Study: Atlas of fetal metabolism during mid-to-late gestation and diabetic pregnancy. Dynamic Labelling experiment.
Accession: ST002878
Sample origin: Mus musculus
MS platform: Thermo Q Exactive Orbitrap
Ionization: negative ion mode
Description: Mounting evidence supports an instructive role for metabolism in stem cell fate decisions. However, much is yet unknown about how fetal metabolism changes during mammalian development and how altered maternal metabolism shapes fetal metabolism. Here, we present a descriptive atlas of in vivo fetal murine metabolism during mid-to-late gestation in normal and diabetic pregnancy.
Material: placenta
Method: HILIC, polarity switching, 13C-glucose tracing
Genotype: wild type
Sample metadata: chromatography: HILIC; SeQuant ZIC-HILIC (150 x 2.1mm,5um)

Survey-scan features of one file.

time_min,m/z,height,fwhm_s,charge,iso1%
7.89,325.8457,2.2e4,33,-,-
7.89,166.0458,1.6e4,36,-,-
7.89,318.0587,1.4e4,13,-,-
7.89,169.1221,1.2e4,727,-,-
7.89,522.7269,1.2e4,13,-,-
7.95,232.0095,1.2e5,24,-,-
7.95,120.9794,1.0e5,17,-,-
7.95,192.0168,7.6e4,20,-,-
7.95,382.8169,6.2e4,24,-,-
7.95,464.7619,6.0e4,27,-,-
7.95,287.9762,3.9e4,14,-,-
7.95,303.9499,3.7e4,11,-,-
7.95,345.0092,3.6e4,20,-,-
7.95,426.1606,3.5e4,14,-,-
7.95,216.1344,3.3e4,14,-,-
7.95,269.8793,3.3e4,52,-,-
7.95,239.0333,3.0e4,24,-,-
7.95,294.0488,2.1e4,14,-,-
7.95,504.7547,2.0e4,17,-,-
7.95,466.7602,1.9e4,17,-,-
7.95,391.8172,1.5e4,17,-,-
7.95,132.0652,1.3e4,13,-,-
8.01,113.0230,8.9e4,34,-,-
8.01,326.8506,8.2e4,24,-,-
8.01,244.9049,7.5e4,31,-,-
8.01,448.7887,3.2e4,17,-,-
8.01,366.8425,3.0e4,17,-,-
8.01,262.8771,2.6e4,49,-,-
8.01,196.0444,2.0e4,20,-,-
8.01,199.0545,1.9e4,20,-,-
8.01,173.9561,1.8e4,20,-,-
8.01,384.8148,1.4e4,17,-,-
8.07,154.9460,1.0e5,37,-,-
8.07,611.0887,9.1e4,21,-,-
8.07,305.5427,8.9e4,17,-,-
8.07,666.0103,7.3e4,14,-,-
8.07,651.0941,4.9e4,14,-,-
8.07,427.0409,4.9e4,14,-,-
8.07,202.0710,4.8e4,31,-,-
8.07,635.1201,4.6e4,14,-,-
8.07,616.1475,4.3e4,17,-,-
8.07,703.9660,3.2e4,14,-,-
8.07,114.9348,2.7e4,109,-,-
8.07,145.0503,2.2e4,24,-,-
8.07,306.0658,1.6e4,14,-,-
8.07,127.0387,1.3e4,17,-,-
8.13,299.9050,1.3e5,17,-,-
8.13,396.1133,7.1e4,21,-,-
8.13,339.8973,7.0e4,14,-,-
8.13,233.9330,6.7e4,17,-,-
8.13,103.0387,5.6e4,14,-,-
8.13,221.0656,5.0e4,24,-,-
8.13,355.8712,4.6e4,17,-,-
8.13,315.8788,4.5e4,14,-,-
8.13,130.0608,3.8e4,17,-,-
8.13,405.8689,3.7e4,17,-,-
8.13,243.0476,2.5e4,21,-,-
8.13,246.1451,2.0e4,14,-,-
8.18,283.9312,1.4e5,21,-,-
8.18,198.0525,1.2e5,14,-,-
8.18,194.9046,8.9e4,21,-,-
8.18,378.9234,7.3e4,17,-,-
8.18,323.9234,5.4e4,20,-,-
8.18,226.9594,5.2e4,20,-,-
8.18,418.9161,4.7e4,17,-,-
8.18,260.0880,4.5e4,21,-,-
8.18,233.0769,4.3e4,28,-,-
8.18,138.9787,4.1e4,27,-,-
8.18,377.0843,4.0e4,14,-,-
8.18,195.9770,3.9e4,20,-,-
8.18,168.9893,2.9e4,21,-,-
8.18,484.8874,2.8e4,14,-,-
8.18,295.8889,2.7e4,17,-,-
8.18,500.8613,2.5e4,14,-,-
8.18,239.9668,2.5e4,17,-,-
8.18,201.0504,2.4e4,17,-,-
8.18,144.0441,2.3e4,53,-,-
8.18,389.8950,2.3e4,14,-,-
8.18,179.9645,2.1e4,17,-,-
8.18,243.9386,2.0e4,14,-,-
8.18,199.0600,1.6e4,53,-,-
8.18,124.0390,1.3e4,24,-,-
8.18,146.9861,1.2e4,37,-,-
8.24,362.9495,1.1e5,20,-,-
8.24,290.9669,9.9e4,20,-,-
8.24,279.9152,9.2e4,24,-,-
8.24,482.1264,7.5e4,13,-,-
8.24,481.9861,6.9e4,13,-,-
8.24,346.9755,6.0e4,20,-,-
8.24,210.9855,5.4e4,27,-,-
8.24,267.9573,5.2e4,27,-,-
8.24,402.9420,4.8e4,17,-,-
8.24,503.9683,4.5e4,13,-,-
8.24,103.0023,4.3e4,50,-,-
8.24,604.9952,4.2e4,17,-,-
8.24,525.9501,3.4e4,13,-,-
8.24,769.0732,3.4e4,14,-,-
8.24,485.9583,3.3e4,17,-,-
8.24,469.9841,3.2e4,14,-,-
8.24,611.0032,2.7e4,14,-,-
